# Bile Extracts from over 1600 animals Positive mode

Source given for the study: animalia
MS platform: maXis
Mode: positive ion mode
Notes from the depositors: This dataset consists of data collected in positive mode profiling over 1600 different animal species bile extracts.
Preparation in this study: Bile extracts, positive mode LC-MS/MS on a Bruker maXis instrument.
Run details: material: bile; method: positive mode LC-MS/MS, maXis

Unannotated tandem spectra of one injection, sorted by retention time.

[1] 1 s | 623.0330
msms = [(540.006, 100), (623.032, 98), (477.990, 41), (558.017, 31), (393.971, 23), (455.989, 21), (475.995, 20), (415.973, 15), (413.981, 14), (331.952, 12)]

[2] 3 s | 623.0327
msms = [(540.005, 100), (623.032, 91), (477.989, 37), (558.016, 29), (475.992, 22), (393.972, 21), (455.989, 19), (415.972, 14), (413.976, 12), (331.953, 11)]

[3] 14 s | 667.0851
msms = [(622.031, 100), (226.954, 23), (623.021, 11), (158.963, 11), (539.987, 8), (262.921, 5), (430.910, 5), (288.932, 4)]

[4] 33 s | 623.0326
msms = [(540.006, 100), (623.031, 84), (477.990, 39), (558.019, 34), (475.994, 28), (393.971, 24), (455.987, 18), (413.977, 14), (415.972, 12), (541.010, 12)]

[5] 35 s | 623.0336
msms = [(623.035, 100), (540.007, 99), (477.988, 36), (558.018, 31), (393.970, 22), (475.991, 21), (455.988, 17), (415.972, 15), (413.976, 13), (541.009, 10)]

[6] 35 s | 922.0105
msms = [(922.008, 100), (790.010, 5), (536.805, 5)]

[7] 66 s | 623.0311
msms = [(623.032, 100), (540.005, 99), (477.990, 45), (558.016, 38), (475.995, 25), (393.971, 24), (455.988, 19), (331.957, 16), (413.975, 15), (541.011, 14)]

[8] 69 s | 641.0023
msms = [(602.030, 100), (601.986, 44), (267.925, 13), (601.843, 13), (568.517, 12), (540.010, 12), (595.975, 12)]

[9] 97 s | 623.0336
msms = [(540.005, 100), (623.034, 93), (477.988, 42), (558.020, 31), (475.990, 25), (455.984, 19), (393.968, 18), (415.973, 14), (413.978, 14), (541.011, 12)]

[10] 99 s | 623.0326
msms = [(540.006, 100), (623.030, 90), (558.019, 40), (477.992, 39), (393.971, 25), (475.992, 20), (455.986, 19), (415.972, 19), (413.975, 16), (331.954, 12)]

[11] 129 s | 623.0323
msms = [(623.032, 100), (540.006, 100), (477.991, 43), (558.016, 37), (475.995, 27), (455.989, 26), (393.969, 26), (415.974, 17), (413.978, 16), (541.006, 12)]

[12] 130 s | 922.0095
msms = [(922.015, 100), (678.935, 5), (299.922, 4), (908.594, 4)]
